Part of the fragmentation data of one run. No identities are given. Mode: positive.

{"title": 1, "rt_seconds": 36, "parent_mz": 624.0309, "productMz": [624.0314, 622.0285, 558.0142, 541.0066, 540.0043, 477.9877, 475.9923, 455.9861, 415.9717, 413.9749, 393.9696, 351.9584, 331.9532, 289.9431], "h": [0.02, 1.00, 0.03, 0.01, 0.12, 0.04, 0.02, 0.02, 0.02, 0.01, 0.03, 0.01, 0.02, 0.01]}

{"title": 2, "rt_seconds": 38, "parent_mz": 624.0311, "productMz": [624.0300, 622.0290, 558.0150, 541.0067, 540.0040, 477.9886, 475.9916, 455.9857, 415.9707, 413.9751, 393.9689, 351.9573, 331.9526, 289.9420], "h": [0.02, 1.00, 0.04, 0.02, 0.12, 0.04, 0.03, 0.02, 0.02, 0.02, 0.03, 0.01, 0.02, 0.01]}

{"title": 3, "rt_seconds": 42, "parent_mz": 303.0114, "productMz": [223.0554, 222.0604, 221.0576, 219.0429, 206.0275, 204.0315, 187.0924, 186.0890, 185.0813, 184.0703, 170.0697, 169.0639, 108.0674, 107.0605], "h": [0.30, 0.13, 0.40, 0.07, 0.06, 0.15, 0.21, 1.00, 0.63, 0.04, 0.11, 0.07, 0.20, 0.15]}

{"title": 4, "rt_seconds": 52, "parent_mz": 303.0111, "productMz": [223.0554, 222.0608, 221.0578, 206.0266, 204.0322, 187.0916, 186.0889, 185.0814, 170.0721, 169.0623, 159.1097, 109.0731, 108.0681, 107.0590], "h": [0.50, 0.14, 0.76, 0.11, 0.14, 0.21, 1.00, 0.69, 0.10, 0.12, 0.14, 0.15, 0.36, 0.27]}

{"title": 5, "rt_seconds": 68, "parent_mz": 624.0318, "productMz": [624.0306, 622.0290, 558.0150, 541.0064, 540.0047, 477.9874, 475.9920, 455.9858, 415.9710, 413.9754, 393.9702, 351.9576, 331.9530], "h": [0.02, 1.00, 0.04, 0.02, 0.12, 0.04, 0.03, 0.02, 0.02, 0.01, 0.03, 0.01, 0.02]}

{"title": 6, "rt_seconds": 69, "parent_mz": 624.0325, "productMz": [624.0315, 622.0289, 558.0145, 541.0056, 540.0046, 477.9886, 475.9919, 455.9857, 415.9700, 413.9747, 393.9698, 351.9607, 331.9520, 289.9415], "h": [0.02, 1.00, 0.04, 0.02, 0.11, 0.04, 0.02, 0.03, 0.02, 0.02, 0.03, 0.01, 0.02, 0.01]}

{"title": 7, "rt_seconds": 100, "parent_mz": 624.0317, "productMz": [624.0311, 622.0289, 558.0139, 541.0065, 540.0045, 477.9880, 475.9914, 455.9849, 415.9691, 413.9746, 393.9688, 351.9590, 331.9518, 289.9425], "h": [0.02, 1.00, 0.04, 0.01, 0.13, 0.05, 0.03, 0.03, 0.02, 0.02, 0.03, 0.01, 0.02, 0.01]}

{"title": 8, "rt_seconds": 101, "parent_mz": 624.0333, "productMz": [624.0309, 622.0287, 558.0139, 541.0068, 540.0042, 477.9879, 475.9917, 455.9855, 415.9710, 413.9759, 393.9699, 351.9589, 331.9530, 289.9413], "h": [0.02, 1.00, 0.04, 0.02, 0.13, 0.05, 0.03, 0.03, 0.01, 0.02, 0.03, 0.01, 0.02, 0.01]}

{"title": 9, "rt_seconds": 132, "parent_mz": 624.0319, "productMz": [624.0324, 622.0291, 558.0150, 541.0076, 540.0045, 477.9880, 475.9917, 455.9846, 415.9717, 413.9741, 393.9693, 351.9599, 331.9526, 289.9427], "h": [0.02, 1.00, 0.04, 0.01, 0.11, 0.05, 0.03, 0.02, 0.02, 0.02, 0.03, 0.01, 0.02, 0.01]}

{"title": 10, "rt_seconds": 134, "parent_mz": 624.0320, "productMz": [624.0326, 622.0289, 558.0139, 541.0076, 540.0046, 477.9893, 475.9919, 455.9858, 415.9705, 413.9751, 393.9695, 351.9593, 331.9521, 289.9424], "h": [0.02, 1.00, 0.04, 0.01, 0.12, 0.05, 0.03, 0.03, 0.02, 0.02, 0.03, 0.02, 0.02, 0.01]}

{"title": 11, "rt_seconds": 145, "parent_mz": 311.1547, "productMz": [311.1546, 309.1750, 251.0856, 228.0968, 211.1051, 209.1244, 201.1062, 200.1031, 198.0866, 193.0942, 187.0938, 186.0887, 175.0342, 120.0779], "h": [0.44, 0.25, 0.21, 0.19, 0.11, 0.32, 0.14, 0.78, 0.12, 0.12, 0.15, 1.00, 0.13, 0.12]}

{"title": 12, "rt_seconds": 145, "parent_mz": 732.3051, "productMz": [515.2022, 509.6740, 487.2041, 416.1299, 389.1946, 304.1094, 247.1245, 242.1444, 230.0732, 217.0747, 216.1380, 215.1353, 201.1193, 173.1266], "h": [0.42, 0.36, 0.48, 1.00, 0.38, 0.63, 0.36, 0.37, 0.50, 0.54, 0.39, 0.71, 0.76, 0.88]}

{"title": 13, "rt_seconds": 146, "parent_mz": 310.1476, "productMz": [310.1454, 252.0891, 251.0839, 228.0952, 209.1239, 207.0612, 201.1048, 200.1021, 198.0853, 187.0899, 186.0861, 185.0769, 183.0641, 175.0345], "h": [0.35, 0.07, 0.29, 0.21, 0.14, 0.07, 0.12, 0.86, 0.11, 0.13, 1.00, 0.09, 0.05, 0.08]}

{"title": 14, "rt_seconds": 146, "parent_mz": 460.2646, "productMz": [260.1522, 243.1267, 228.0937, 203.0969, 201.1182, 199.1749, 174.1246, 173.1239, 147.0725, 144.0631, 130.0466, 129.0975, 120.0765, 110.0686], "h": [0.35, 0.08, 0.06, 0.06, 0.47, 0.07, 0.10, 1.00, 0.67, 0.06, 0.28, 0.14, 0.08, 0.06]}

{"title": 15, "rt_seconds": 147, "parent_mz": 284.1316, "productMz": [284.1318, 270.1088, 269.1087, 268.1008, 254.0854, 252.1049, 226.0913, 195.0878, 185.0986, 148.0581, 140.0761, 129.0971, 120.0784, 116.0651], "h": [1.00, 0.08, 0.58, 0.21, 0.25, 0.33, 0.20, 0.06, 0.08, 0.11, 0.08, 0.07, 0.27, 0.06]}

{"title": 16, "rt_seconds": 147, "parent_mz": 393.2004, "productMz": [393.1993, 279.1287, 237.1168, 226.0885, 209.0853, 184.1097, 183.1092, 182.1208, 182.0766, 149.0209, 141.0995, 136.0735, 129.0982, 120.0772], "h": [1.00, 0.05, 0.11, 0.05, 0.06, 0.05, 0.07, 0.06, 0.08, 0.05, 0.05, 0.21, 0.08, 0.12]}

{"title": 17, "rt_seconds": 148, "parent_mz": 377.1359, "productMz": [377.1353, 359.1237, 244.0804, 243.0814, 226.0521, 217.0801, 216.0696, 200.0751, 198.0624, 175.1139, 172.0833, 136.0715, 129.0992, 120.0779], "h": [0.34, 0.06, 0.10, 1.00, 0.05, 0.04, 0.10, 0.08, 0.06, 0.04, 0.24, 0.06, 0.07, 0.11]}

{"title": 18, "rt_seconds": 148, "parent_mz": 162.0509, "productMz": [162.0503, 154.0354, 146.0797, 144.0406, 143.0684, 131.9705, 127.0350, 117.0507, 117.0243, 116.0476, 104.0504, 98.0168, 97.9676, 89.0392], "h": [0.56, 0.16, 0.08, 0.73, 0.10, 0.07, 0.10, 0.16, 0.08, 1.00, 0.08, 0.07, 0.07, 0.09]}

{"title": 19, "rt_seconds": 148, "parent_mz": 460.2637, "productMz": [399.2274, 243.1251, 231.1095, 229.1137, 217.0733, 201.1189, 187.1390, 187.1020, 182.0762, 173.1234, 147.0704, 136.0713, 130.0466, 129.0973], "h": [0.27, 0.27, 0.26, 0.28, 0.31, 0.36, 0.26, 0.34, 0.29, 1.00, 0.41, 0.28, 0.26, 0.60]}

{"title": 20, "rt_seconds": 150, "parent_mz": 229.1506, "productMz": [227.0774, 209.0664, 200.0865, 199.0831, 183.0804, 182.0764, 181.0733, 180.0652, 179.0576, 155.0639, 154.0628, 153.0544, 145.0626, 127.0515], "h": [0.03, 0.05, 0.14, 0.51, 0.03, 0.27, 1.00, 0.04, 0.04, 0.10, 0.51, 0.06, 0.03, 0.05]}

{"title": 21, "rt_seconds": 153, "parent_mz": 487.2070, "productMz": [438.1597, 309.1191, 292.0960, 291.1097, 281.1269, 267.0993, 240.0926, 239.1037, 136.0699, 132.0973, 129.0988, 121.0795, 120.0767, 110.0683], "h": [0.28, 0.43, 0.18, 0.24, 0.16, 0.17, 0.11, 0.11, 0.10, 0.20, 0.11, 0.12, 1.00, 0.55]}

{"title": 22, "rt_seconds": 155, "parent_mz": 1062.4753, "productMz": [1062.4771, 786.3571, 785.3586, 784.3551, 768.3351, 767.3357, 756.3609, 686.2925, 685.2914, 669.2669, 668.2648, 586.2278, 286.1310, 279.1256], "h": [0.14, 0.14, 0.40, 1.00, 0.15, 0.22, 0.16, 0.31, 0.56, 0.18, 0.31, 0.18, 0.14, 0.24]}

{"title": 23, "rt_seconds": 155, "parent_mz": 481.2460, "productMz": [481.2457, 285.1082, 251.1472, 225.1096, 212.0955, 201.1188, 187.1017, 173.1217, 141.0961, 138.0879, 136.0734, 129.0971, 120.0774, 110.0668], "h": [1.00, 0.05, 0.06, 0.06, 0.06, 0.07, 0.09, 0.16, 0.10, 0.10, 0.09, 0.10, 0.16, 0.13]}

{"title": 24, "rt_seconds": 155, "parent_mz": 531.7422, "productMz": [329.1322, 301.1053, 280.1292, 279.1238, 229.1509, 201.1194, 197.1231, 187.1000, 172.0653, 171.1423, 159.1086, 143.1147, 136.0711, 129.0986], "h": [0.13, 0.14, 0.23, 1.00, 0.22, 0.13, 0.14, 0.19, 0.16, 0.35, 0.13, 0.16, 0.93, 0.20]}

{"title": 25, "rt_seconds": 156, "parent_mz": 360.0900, "productMz": [360.0905, 327.1102, 213.0339, 212.0312, 181.0673, 180.0595, 180.0300, 180.0054, 150.0678, 150.0500, 149.0666, 135.0639, 134.0437, 107.0693], "h": [0.30, 0.29, 0.10, 0.80, 0.11, 0.14, 0.23, 0.09, 0.09, 0.15, 1.00, 0.18, 0.17, 0.10]}

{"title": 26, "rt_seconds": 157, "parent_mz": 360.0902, "productMz": [360.0894, 327.1103, 253.1109, 212.0308, 201.1172, 181.0671, 180.0290, 180.0045, 150.0701, 150.0499, 149.0664, 135.0636, 134.0436, 107.0714], "h": [0.21, 0.22, 0.10, 0.74, 0.23, 0.11, 0.28, 0.10, 0.16, 0.24, 1.00, 0.16, 0.13, 0.11]}

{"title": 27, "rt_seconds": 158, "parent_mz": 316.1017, "productMz": [316.1008, 283.1221, 182.0575, 168.0418, 159.0872, 150.0884, 149.0659, 137.0788, 136.0711, 135.0518, 134.0439, 132.0749, 120.0774, 108.0769], "h": [0.26, 0.27, 0.60, 1.00, 0.25, 0.18, 0.95, 0.31, 0.84, 0.21, 0.26, 0.25, 0.21, 0.16]}

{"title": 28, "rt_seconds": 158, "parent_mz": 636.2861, "productMz": [403.1646, 279.1607, 245.1082, 228.1265, 200.1333, 187.1022, 183.1070, 182.0742, 159.0860, 155.1126, 136.0724, 132.0988, 120.0772, 110.0679], "h": [0.22, 0.21, 0.23, 0.37, 1.00, 0.21, 0.37, 0.26, 0.31, 0.34, 0.20, 0.22, 0.74, 0.31]}

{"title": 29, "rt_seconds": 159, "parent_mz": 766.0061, "productMz": [661.3257, 660.8187, 534.2374, 426.2230, 425.7213, 318.1182, 313.1087, 302.1596, 217.0757, 216.0921, 201.1167, 189.0808, 174.1245, 173.1226], "h": [0.09, 0.09, 0.06, 0.06, 0.13, 0.06, 0.07, 0.10, 0.10, 0.07, 0.33, 0.06, 0.14, 1.00]}

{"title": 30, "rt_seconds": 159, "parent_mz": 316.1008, "productMz": [316.1004, 283.1219, 182.0595, 169.0462, 168.0420, 159.0869, 149.0655, 146.1137, 143.1116, 137.0780, 136.0712, 121.0813, 120.0766, 108.0778], "h": [0.27, 0.34, 0.28, 0.17, 1.00, 0.35, 0.72, 0.30, 0.37, 0.32, 0.65, 0.26, 0.40, 0.43]}

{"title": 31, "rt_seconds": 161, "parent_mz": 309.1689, "productMz": [272.1051, 251.1054, 225.1120, 211.0833, 164.0674, 146.1125, 138.0828, 137.0716, 136.0701, 120.0723, 119.0443, 118.0607, 110.0629, 91.0517], "h": [0.04, 0.05, 0.05, 0.04, 0.06, 0.05, 0.05, 0.06, 1.00, 0.06, 0.13, 0.04, 0.05, 0.10]}

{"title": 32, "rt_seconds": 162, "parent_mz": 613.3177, "productMz": [613.3156, 329.1346, 296.1860, 279.1218, 244.0797, 229.1459, 227.1663, 213.1512, 201.1172, 173.1207, 159.0844, 156.0067, 136.0695, 120.0763], "h": [1.00, 0.38, 0.23, 0.42, 0.17, 0.28, 0.23, 0.21, 0.36, 0.26, 0.18, 0.22, 0.27, 0.24]}

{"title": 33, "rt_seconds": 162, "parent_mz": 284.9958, "productMz": [219.0224, 184.0572, 157.9930, 156.9998, 155.9973, 132.0013, 130.0044, 109.0376, 108.0351, 93.0443, 92.0411], "h": [0.01, 0.02, 0.04, 0.05, 0.88, 0.05, 0.12, 0.06, 1.00, 0.01, 0.17]}

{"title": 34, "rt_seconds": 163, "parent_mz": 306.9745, "productMz": [217.1172, 208.1124, 182.0682, 180.0851, 164.0553, 157.0933, 152.0563, 139.0841, 138.0777, 137.0688, 136.0634, 121.0522, 106.0530, 105.0602], "h": [0.10, 0.10, 0.15, 0.14, 0.76, 0.12, 0.15, 0.12, 0.58, 0.13, 1.00, 0.09, 0.09, 0.10]}

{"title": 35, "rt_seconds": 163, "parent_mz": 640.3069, "productMz": [355.1303, 285.1312, 284.9923, 230.1362, 229.1339, 229.0995, 215.1174, 209.0711, 203.0810, 197.1108, 173.1129, 155.9957, 129.0905, 110.0611], "h": [0.12, 0.11, 0.20, 0.16, 1.00, 0.13, 0.10, 0.13, 0.11, 0.11, 0.14, 0.13, 0.27, 0.13]}

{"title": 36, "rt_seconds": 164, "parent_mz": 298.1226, "productMz": [298.1217, 284.1026, 283.1006, 282.0932, 269.0826, 268.0791, 266.1005, 240.0878, 199.1007, 151.0796, 150.0741, 147.0394, 136.0614, 120.0667], "h": [1.00, 0.14, 0.65, 0.07, 0.13, 0.50, 0.11, 0.23, 0.05, 0.06, 0.08, 0.08, 0.05, 0.13]}

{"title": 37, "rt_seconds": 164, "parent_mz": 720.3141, "productMz": [442.2154, 331.1961, 314.1708, 280.1069, 279.1028, 242.1230, 229.1290, 201.1016, 182.0603, 173.1094, 155.9942, 147.0252, 136.0627, 131.1031], "h": [0.40, 0.24, 0.39, 0.17, 1.00, 0.35, 0.20, 0.97, 0.16, 0.48, 0.16, 0.22, 0.20, 0.17]}

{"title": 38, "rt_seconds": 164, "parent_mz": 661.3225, "productMz": [493.2186, 412.1744, 373.1695, 327.1678, 299.1734, 298.1420, 228.1068, 215.1138, 214.0947, 203.0804, 201.1023, 187.1233, 186.1027, 185.0733], "h": [0.52, 0.59, 0.48, 0.54, 1.00, 0.72, 0.95, 0.73, 0.54, 0.96, 0.51, 0.68, 0.59, 0.71]}

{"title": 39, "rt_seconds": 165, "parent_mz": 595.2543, "productMz": [368.1382, 363.1818, 308.9821, 306.9848, 291.1548, 229.1225, 228.1217, 207.1009, 205.0857, 188.0604, 159.0817, 157.0886, 136.0677, 129.0950], "h": [0.18, 0.11, 0.13, 0.12, 0.15, 0.12, 0.53, 0.35, 0.39, 0.36, 0.15, 1.00, 0.69, 0.34]}

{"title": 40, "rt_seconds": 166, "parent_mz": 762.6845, "productMz": [558.2838, 429.2118, 344.1241, 229.1042, 219.1217, 202.1152, 201.1111, 183.1035, 174.1209, 173.1193, 173.0828, 164.0612, 136.0672, 120.0737], "h": [0.18, 0.14, 0.16, 0.14, 0.21, 0.17, 0.88, 0.15, 0.18, 1.00, 0.14, 0.12, 0.15, 0.21]}

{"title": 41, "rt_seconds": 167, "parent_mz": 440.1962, "productMz": [317.1389, 209.0964, 192.0700, 182.0727, 181.1014, 166.0546, 165.0498, 159.0857, 136.0713, 130.0608, 129.0986, 123.0405, 120.0774, 110.0667], "h": [0.47, 1.00, 0.30, 0.29, 0.46, 0.25, 0.47, 0.39, 0.92, 0.19, 0.42, 0.20, 0.46, 0.73]}

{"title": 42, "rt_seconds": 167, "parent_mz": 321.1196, "productMz": [285.1131, 257.1195, 256.1088, 255.1016, 245.1196, 243.1035, 227.1111, 196.0903, 180.0957, 178.0828, 150.0848, 136.0708, 134.0532, 108.0771], "h": [0.69, 0.44, 0.27, 0.52, 0.24, 0.39, 0.27, 0.86, 1.00, 0.28, 0.50, 0.32, 0.27, 0.40]}

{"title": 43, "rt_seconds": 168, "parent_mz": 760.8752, "productMz": [393.1569, 270.1007, 254.1427, 229.1086, 219.1216, 217.0734, 201.1172, 173.1234, 159.0874, 155.0749, 145.0904, 136.0699, 129.0963, 110.0698], "h": [0.26, 0.24, 0.25, 0.40, 0.40, 0.33, 1.00, 0.51, 0.35, 0.47, 0.28, 0.40, 0.52, 0.32]}

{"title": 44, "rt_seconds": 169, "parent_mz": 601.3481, "productMz": [371.2032, 357.1873, 353.1906, 339.1783, 282.1611, 270.1605, 258.1262, 245.1674, 240.1172, 201.1083, 187.0948, 173.1157, 171.1004, 143.1081], "h": [0.13, 0.19, 0.24, 0.29, 0.31, 0.31, 0.16, 0.16, 0.17, 0.41, 0.13, 0.35, 1.00, 0.23]}

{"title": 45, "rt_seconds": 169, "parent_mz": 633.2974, "productMz": [633.2924, 630.7885, 630.2834, 525.2482, 437.1962, 305.1358, 287.1283, 229.1402, 177.1007, 155.0601, 137.0497, 136.0651, 133.0773, 120.0703], "h": [1.00, 0.10, 0.10, 0.07, 0.07, 0.07, 0.09, 0.08, 0.15, 0.07, 0.06, 0.11, 0.14, 0.08]}

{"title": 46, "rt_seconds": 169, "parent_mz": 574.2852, "productMz": [360.1759, 248.0951, 247.0941, 243.1477, 229.1365, 215.1226, 201.1043, 187.1316, 173.1175, 168.0914, 156.0006, 143.1078, 126.0833, 120.0732], "h": [0.14, 0.21, 1.00, 0.14, 0.17, 0.42, 0.13, 0.56, 0.18, 0.18, 0.11, 0.15, 0.13, 0.26]}

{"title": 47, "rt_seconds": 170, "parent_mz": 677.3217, "productMz": [677.3171, 675.3085, 674.8077, 674.3108, 481.2246, 437.2013, 393.1781, 349.1582, 305.1364, 177.0986, 155.0592, 137.0507, 133.0768, 120.0730], "h": [1.00, 0.07, 0.05, 0.13, 0.08, 0.05, 0.05, 0.04, 0.07, 0.11, 0.04, 0.04, 0.14, 0.04]}

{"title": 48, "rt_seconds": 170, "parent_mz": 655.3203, "productMz": [652.2937, 507.2472, 481.2277, 344.1496, 283.1533, 243.1132, 229.1378, 217.1199, 215.1205, 199.0852, 177.0997, 159.0785, 144.0676, 133.0759], "h": [0.24, 0.22, 0.28, 0.20, 0.27, 0.20, 0.32, 0.20, 0.20, 0.25, 0.26, 0.32, 0.20, 1.00]}

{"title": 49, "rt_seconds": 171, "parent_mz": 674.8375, "productMz": [525.2484, 481.2285, 437.2063, 393.1807, 375.1674, 349.1581, 305.1327, 287.1274, 261.1088, 217.0901, 177.0996, 155.0592, 137.0526, 133.0769], "h": [0.33, 0.47, 0.29, 0.19, 0.27, 0.37, 0.35, 0.17, 0.28, 0.18, 0.70, 0.25, 0.20, 1.00]}

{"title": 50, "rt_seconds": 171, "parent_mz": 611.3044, "productMz": [611.3020, 609.2835, 487.2264, 486.2248, 471.2355, 470.2310, 469.2238, 346.1593, 345.1569, 344.1470, 343.1411, 187.0952, 166.0742, 129.0919], "h": [0.88, 0.20, 0.27, 0.76, 0.31, 0.98, 0.08, 0.23, 1.00, 0.39, 0.34, 0.15, 0.09, 0.11]}

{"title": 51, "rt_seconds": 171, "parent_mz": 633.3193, "productMz": [631.2772, 631.1614, 511.1930, 510.1834, 467.2078, 466.2005, 344.1446, 343.1411, 328.1063, 258.1387, 182.0643, 133.0762, 130.0587, 120.0724], "h": [0.02, 0.03, 0.09, 0.07, 0.06, 0.09, 0.17, 1.00, 0.02, 0.03, 0.03, 0.05, 0.02, 0.05]}

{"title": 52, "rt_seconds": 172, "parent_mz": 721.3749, "productMz": [721.3704, 719.8629, 719.3658, 718.8665, 718.3629, 481.2487, 437.2212, 393.1982, 349.1717, 305.1490, 261.1254, 199.0914, 177.1057, 133.0820], "h": [1.00, 0.04, 0.05, 0.07, 0.09, 0.05, 0.05, 0.04, 0.05, 0.04, 0.03, 0.05, 0.10, 0.13]}

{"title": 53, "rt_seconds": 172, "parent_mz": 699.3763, "productMz": [697.3562, 696.8497, 696.3488, 525.2664, 481.2501, 393.1963, 361.1629, 239.1439, 180.0957, 177.1068, 155.0652, 137.0551, 133.0827, 120.0770], "h": [0.25, 0.17, 0.21, 0.25, 0.16, 0.17, 0.41, 0.14, 0.17, 0.26, 0.23, 0.21, 1.00, 0.14]}

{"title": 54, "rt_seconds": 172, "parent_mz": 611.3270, "productMz": [611.3259, 609.3109, 487.2460, 486.2454, 484.2297, 471.2535, 470.2514, 468.2331, 466.2185, 345.1713, 344.1619, 343.1547, 201.1182, 180.0969], "h": [1.00, 0.35, 0.24, 0.66, 0.17, 0.27, 0.59, 0.16, 0.15, 0.72, 0.37, 0.40, 0.16, 0.21]}

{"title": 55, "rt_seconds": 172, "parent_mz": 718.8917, "productMz": [525.2712, 481.2462, 437.2258, 393.1985, 349.1709, 327.1933, 261.1218, 239.1411, 199.0921, 177.1071, 155.0650, 137.0575, 133.0824, 131.0661], "h": [0.20, 0.27, 0.16, 0.20, 0.17, 0.13, 0.15, 0.13, 0.15, 0.49, 0.13, 0.21, 1.00, 0.14]}

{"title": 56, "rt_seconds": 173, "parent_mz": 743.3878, "productMz": [743.3829, 741.3771, 740.3679, 481.2465, 437.2216, 375.1992, 349.1744, 221.1305, 199.0913, 177.1068, 155.0650, 137.0565, 133.0817, 111.0417], "h": [1.00, 0.08, 0.05, 0.06, 0.05, 0.04, 0.06, 0.04, 0.05, 0.15, 0.07, 0.05, 0.25, 0.04]}

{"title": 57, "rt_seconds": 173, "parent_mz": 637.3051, "productMz": [637.3039, 513.2263, 512.2232, 510.2089, 470.2458, 469.2427, 468.2337, 346.1681, 345.1658, 344.1631, 343.1552, 329.1382, 271.1356, 180.0975], "h": [0.27, 0.03, 0.11, 0.01, 0.06, 0.18, 0.04, 0.03, 0.21, 1.00, 0.46, 0.02, 0.01, 0.01]}

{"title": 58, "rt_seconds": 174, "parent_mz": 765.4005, "productMz": [765.3953, 762.3875, 525.2712, 481.2478, 393.2003, 327.1909, 305.1469, 287.1406, 221.1309, 217.0968, 177.1064, 175.0893, 155.0654, 133.0817], "h": [1.00, 0.06, 0.08, 0.06, 0.08, 0.05, 0.06, 0.05, 0.05, 0.05, 0.10, 0.06, 0.05, 0.26]}

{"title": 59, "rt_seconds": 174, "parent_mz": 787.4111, "productMz": [787.4086, 785.3958, 784.9041, 784.3978, 569.2954, 525.2719, 481.2476, 437.2215, 393.1974, 349.1732, 221.1288, 177.1070, 175.0894, 133.0821], "h": [1.00, 0.06, 0.07, 0.10, 0.06, 0.07, 0.08, 0.07, 0.09, 0.05, 0.05, 0.13, 0.06, 0.22]}

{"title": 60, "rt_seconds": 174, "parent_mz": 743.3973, "productMz": [741.3769, 740.3818, 569.2878, 481.2524, 437.2217, 393.1967, 385.1899, 331.1663, 287.1376, 201.1088, 180.0940, 177.1095, 133.0815, 120.0782], "h": [0.17, 0.17, 0.17, 0.20, 0.22, 0.19, 0.17, 0.20, 0.27, 0.28, 0.33, 0.62, 1.00, 0.24]}

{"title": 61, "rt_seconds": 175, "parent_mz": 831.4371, "productMz": [831.4326, 829.4239, 828.9242, 828.4222, 613.3281, 569.2960, 525.2735, 481.2501, 437.2230, 393.1973, 180.0972, 177.1060, 166.0814, 133.0821], "h": [1.00, 0.06, 0.09, 0.06, 0.07, 0.08, 0.07, 0.06, 0.05, 0.08, 0.05, 0.13, 0.05, 0.15]}

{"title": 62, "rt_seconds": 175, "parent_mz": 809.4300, "productMz": [809.4231, 806.4018, 525.2693, 481.2483, 474.3439, 437.2229, 393.1982, 349.1738, 177.1072, 137.0570, 134.0869, 133.0823, 113.0570, 99.0387], "h": [1.00, 0.07, 0.07, 0.06, 0.06, 0.09, 0.06, 0.08, 0.14, 0.06, 0.06, 0.32, 0.06, 0.07]}

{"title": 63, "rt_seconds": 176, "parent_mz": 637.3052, "productMz": [637.3030, 525.2710, 512.2234, 470.2450, 469.2422, 345.1672, 344.1614, 343.1549, 305.1725, 302.0940, 256.0887, 148.0710, 133.0824, 120.0771], "h": [0.22, 0.09, 0.16, 0.10, 0.22, 0.27, 1.00, 0.47, 0.09, 0.18, 0.12, 0.11, 0.15, 0.09]}

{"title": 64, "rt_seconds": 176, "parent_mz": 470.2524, "productMz": [470.2523, 347.1780, 346.1743, 345.1715, 344.1635, 303.1632, 285.1514, 272.1449, 271.1347, 194.0757, 180.0963, 178.0817, 166.0813, 126.0873], "h": [0.46, 0.04, 0.23, 1.00, 0.17, 0.03, 0.10, 0.04, 0.03, 0.03, 0.07, 0.03, 0.13, 0.06]}

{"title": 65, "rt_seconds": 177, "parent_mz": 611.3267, "productMz": [611.3247, 594.3207, 593.3167, 470.2442, 469.2384, 468.2371, 466.2207, 345.1681, 344.1628, 343.1555, 329.1415, 301.1468, 180.0980, 133.0818], "h": [0.08, 0.26, 0.59, 0.08, 0.38, 1.00, 0.11, 0.09, 0.61, 0.23, 0.10, 0.14, 0.07, 0.08]}

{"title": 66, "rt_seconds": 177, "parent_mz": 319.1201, "productMz": [258.1045, 257.0911, 256.0897, 230.1110, 229.0977, 228.0959, 216.0962, 214.0795, 200.1021, 194.0743, 188.0656, 166.0813, 148.0714, 134.0554], "h": [0.53, 0.19, 1.00, 0.26, 0.19, 0.53, 0.26, 0.70, 0.26, 0.39, 0.33, 0.54, 0.60, 0.36]}

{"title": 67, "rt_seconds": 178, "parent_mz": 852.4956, "productMz": [852.4959, 850.4802, 850.3928, 481.2533, 437.2264, 177.1073, 133.0830], "h": [1.00, 0.03, 0.01, 0.01, 0.01, 0.01, 0.01]}

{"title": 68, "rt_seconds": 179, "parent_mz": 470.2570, "productMz": [470.2574, 468.2947, 347.1848, 346.1783, 345.1744, 344.1678, 303.1639, 300.1763, 285.1537, 180.0976, 166.0819, 156.0730, 133.0839, 126.0902], "h": [0.50, 0.08, 0.05, 0.24, 1.00, 0.13, 0.06, 0.08, 0.12, 0.11, 0.07, 0.12, 0.06, 0.08]}

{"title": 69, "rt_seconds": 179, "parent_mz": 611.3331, "productMz": [611.3276, 594.3240, 593.3234, 591.3037, 469.2446, 468.2412, 467.2302, 466.2253, 345.1719, 344.1669, 343.1561, 301.1478, 180.0964, 133.0841], "h": [0.16, 0.36, 0.76, 0.16, 0.28, 1.00, 0.15, 0.26, 0.14, 0.50, 0.42, 0.21, 0.13, 0.15]}

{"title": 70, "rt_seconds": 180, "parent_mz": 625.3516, "productMz": [623.0232, 622.0219, 594.3281, 593.3251, 539.9985, 477.9822, 469.2459, 468.2432, 467.2329, 466.2272, 345.1716, 344.1682, 343.1606, 301.1505], "h": [0.28, 0.91, 0.26, 0.55, 0.11, 0.06, 0.30, 1.00, 0.08, 0.12, 0.09, 0.39, 0.17, 0.11]}

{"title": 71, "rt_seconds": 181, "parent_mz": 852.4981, "productMz": [852.4957, 850.4752, 631.2839, 595.3307, 594.3334, 585.3016, 552.1664, 470.2518, 347.1514, 344.1602, 343.1605, 303.1636, 180.0968, 177.1129], "h": [1.00, 0.07, 0.03, 0.06, 0.05, 0.03, 0.03, 0.03, 0.04, 0.05, 0.03, 0.03, 0.03, 0.03]}

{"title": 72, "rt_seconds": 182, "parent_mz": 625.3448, "productMz": [623.0172, 622.0146, 594.3210, 593.3192, 539.9932, 477.9785, 469.2421, 468.2379, 467.2287, 466.2208, 345.1678, 344.1638, 343.1572, 301.1469], "h": [0.32, 1.00, 0.18, 0.39, 0.12, 0.06, 0.22, 0.57, 0.06, 0.11, 0.06, 0.24, 0.12, 0.09]}

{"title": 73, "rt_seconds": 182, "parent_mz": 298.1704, "productMz": [286.1553, 285.1529, 272.1448, 271.1374, 270.1289, 225.1331, 213.1329, 212.1241, 211.1178, 180.0972, 166.0822, 164.0662, 152.0665, 126.0887], "h": [0.21, 1.00, 0.24, 0.25, 0.21, 0.40, 0.29, 0.40, 0.51, 0.41, 0.60, 0.23, 0.26, 0.34]}

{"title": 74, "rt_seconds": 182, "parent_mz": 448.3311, "productMz": [446.3045, 431.3229, 430.3203, 428.3071, 418.2032, 404.2792, 273.2154, 255.2046, 251.1102, 161.1270, 156.0961, 128.0670, 110.0673, 100.0735], "h": [0.04, 0.43, 1.00, 0.09, 0.12, 0.04, 0.10, 0.04, 0.07, 0.07, 0.05, 0.10, 0.05, 0.05]}

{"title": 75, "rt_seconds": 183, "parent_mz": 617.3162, "productMz": [617.3166, 615.2988, 558.0032, 539.9956, 493.2386, 492.2343, 415.9625, 367.1512, 327.1595, 315.1603, 313.1428, 203.0818, 202.0791, 190.0797], "h": [0.99, 0.29, 0.16, 0.34, 0.31, 1.00, 0.11, 0.22, 0.25, 0.25, 0.19, 0.11, 0.62, 0.38]}

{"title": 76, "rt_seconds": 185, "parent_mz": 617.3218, "productMz": [617.3218, 615.3033, 558.0031, 539.9963, 493.2413, 492.2393, 477.9822, 367.1566, 327.1618, 315.1649, 281.1581, 203.0842, 202.0799, 190.0818], "h": [0.81, 0.29, 0.34, 0.46, 0.37, 1.00, 0.21, 0.31, 0.57, 0.49, 0.27, 0.20, 0.57, 0.44]}

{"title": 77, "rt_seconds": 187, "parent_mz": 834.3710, "productMz": [663.3188, 644.7364, 531.1967, 530.1954, 405.1134, 306.1883, 305.1864, 303.1683, 293.1867, 181.1048, 180.1018, 168.1011, 120.0803, 110.0575], "h": [0.02, 0.02, 0.06, 0.22, 0.02, 0.06, 0.15, 0.04, 0.02, 0.13, 1.00, 0.02, 0.02, 0.02]}

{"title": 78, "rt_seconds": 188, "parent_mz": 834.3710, "productMz": [749.0768, 531.1959, 530.1963, 528.1785, 406.1097, 367.2001, 305.1849, 203.1414, 182.1046, 181.1037, 180.1013, 168.1010, 162.0932, 120.0797], "h": [0.02, 0.05, 0.14, 0.03, 0.02, 0.02, 0.10, 0.03, 0.03, 0.13, 1.00, 0.03, 0.02, 0.03]}

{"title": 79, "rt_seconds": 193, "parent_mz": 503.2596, "productMz": [503.2579, 501.3577, 501.2431, 485.2479, 460.0454, 345.1429, 299.1378, 270.1297, 212.1013, 197.1269, 180.0994, 168.1035, 157.0995, 150.0914], "h": [1.00, 0.06, 0.10, 0.08, 0.06, 0.09, 0.07, 0.07, 0.09, 0.06, 0.07, 0.10, 0.07, 0.07]}

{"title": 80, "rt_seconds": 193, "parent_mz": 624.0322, "productMz": [624.0317, 622.0289, 558.0151, 541.0090, 540.0046, 477.9879, 475.9932, 455.9865, 415.9720, 413.9759, 393.9690, 351.9593, 331.9530, 289.9415], "h": [0.03, 1.00, 0.04, 0.01, 0.12, 0.05, 0.03, 0.02, 0.02, 0.02, 0.04, 0.01, 0.02, 0.01]}

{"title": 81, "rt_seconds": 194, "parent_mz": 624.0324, "productMz": [624.0317, 622.0291, 558.0156, 541.0074, 540.0043, 477.9880, 475.9945, 455.9852, 415.9714, 413.9749, 393.9688, 331.9520, 289.9427, 269.9345], "h": [0.03, 1.00, 0.04, 0.02, 0.11, 0.05, 0.03, 0.03, 0.02, 0.02, 0.03, 0.02, 0.01, 0.01]}

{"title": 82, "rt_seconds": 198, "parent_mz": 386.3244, "productMz": [386.3252, 384.1469, 357.1769, 284.1175, 250.1300, 217.1947, 216.1964, 213.1445, 207.0861, 167.0331, 166.0796, 133.1005, 126.0900, 105.0675], "h": [1.00, 0.10, 0.14, 0.09, 0.09, 0.09, 0.33, 0.15, 0.11, 0.10, 0.09, 0.09, 0.11, 0.10]}

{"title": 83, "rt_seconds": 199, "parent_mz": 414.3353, "productMz": [414.3326, 412.3712, 412.2431, 399.3203, 344.1628, 312.9164, 277.1878, 225.1261, 221.2212, 213.1473, 159.1162, 146.1080, 133.1006, 127.0761], "h": [1.00, 0.14, 0.14, 0.11, 0.14, 0.12, 0.11, 0.18, 0.13, 0.25, 0.18, 0.12, 0.15, 0.12]}

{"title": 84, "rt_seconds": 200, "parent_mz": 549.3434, "productMz": [549.3430, 547.3263, 427.2739, 426.2699, 425.2654, 424.2586, 302.1888, 301.1858, 300.1830, 299.1753, 241.1683, 227.1532], "h": [0.25, 0.02, 0.01, 0.07, 0.15, 0.11, 0.03, 0.20, 1.00, 0.63, 0.01, 0.01]}

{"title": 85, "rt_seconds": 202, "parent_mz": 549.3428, "productMz": [549.3422, 547.3286, 427.2744, 426.2704, 425.2651, 424.2575, 423.2476, 422.2408, 302.1888, 301.1860, 300.1819, 299.1748, 285.1595, 227.1530], "h": [0.25, 0.02, 0.02, 0.10, 0.20, 0.13, 0.01, 0.01, 0.02, 0.20, 1.00, 0.61, 0.01, 0.02]}

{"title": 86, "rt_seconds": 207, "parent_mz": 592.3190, "productMz": [592.3233, 590.3016, 589.3002, 468.2392, 467.2354, 466.2309, 465.2193, 464.2157, 463.2076, 345.1781, 300.1415, 299.1372, 298.1251, 297.1225], "h": [0.10, 0.13, 0.15, 0.09, 0.28, 1.00, 0.80, 0.64, 0.11, 0.08, 0.11, 0.37, 0.12, 0.29]}

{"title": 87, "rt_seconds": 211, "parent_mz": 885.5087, "productMz": [885.5087, 883.4968, 760.4239, 759.4096, 758.4102, 633.3307, 592.3276, 469.2475, 468.2474, 467.2382, 466.2246, 343.1644, 293.1916, 180.1068], "h": [1.00, 0.68, 0.38, 0.22, 0.18, 0.18, 0.21, 0.23, 0.30, 0.20, 0.20, 0.22, 0.19, 0.23]}

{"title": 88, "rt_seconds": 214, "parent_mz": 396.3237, "productMz": [396.3244, 394.2599, 377.2781, 364.2844, 339.1245, 331.2344, 304.9857, 267.9764, 179.0409, 157.0273, 149.1358, 147.0854, 124.0227, 95.0886], "h": [1.00, 0.06, 0.03, 0.04, 0.04, 0.04, 0.04, 0.04, 0.03, 0.03, 0.03, 0.04, 0.03, 0.06]}

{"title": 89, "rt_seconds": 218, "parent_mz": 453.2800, "productMz": [453.2808, 394.2741, 393.2566, 375.2481, 351.2475, 325.1506, 278.1916, 261.1114, 215.1466, 211.0553, 201.0861, 156.0648, 147.1153, 107.0835], "h": [1.00, 0.04, 0.06, 0.08, 0.10, 0.04, 0.06, 0.05, 0.05, 0.05, 0.04, 0.05, 0.04, 0.06]}

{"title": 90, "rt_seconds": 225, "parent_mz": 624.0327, "productMz": [624.0324, 622.0295, 558.0154, 541.0089, 540.0048, 477.9887, 475.9922, 455.9850, 415.9717, 413.9757, 393.9697, 351.9584, 331.9518, 289.9442], "h": [0.03, 1.00, 0.04, 0.01, 0.13, 0.05, 0.03, 0.02, 0.02, 0.02, 0.03, 0.01, 0.02, 0.01]}

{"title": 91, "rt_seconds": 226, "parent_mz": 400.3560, "productMz": [400.3570, 398.3397, 373.9553, 351.9589, 347.1268, 335.8430, 316.9803, 312.9271, 274.9322, 245.9415, 234.9844, 186.9539, 115.9589, 107.0833], "h": [1.00, 0.10, 0.03, 0.03, 0.03, 0.02, 0.02, 0.02, 0.04, 0.02, 0.02, 0.02, 0.12, 0.02]}

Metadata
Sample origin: Homo sapiens
Instrument: maXis
Preparation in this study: C18 reversed-phase LC-MS/MS, positive polarity, maXis instrument.
Sample: material: stool; clinical group: inflammatory bowel disease; method: C18 LC-MS/MS, positive mode, maXis
Study: IBD Biobank Stool Samples - C18-LC-MS/MS Positive Polarity
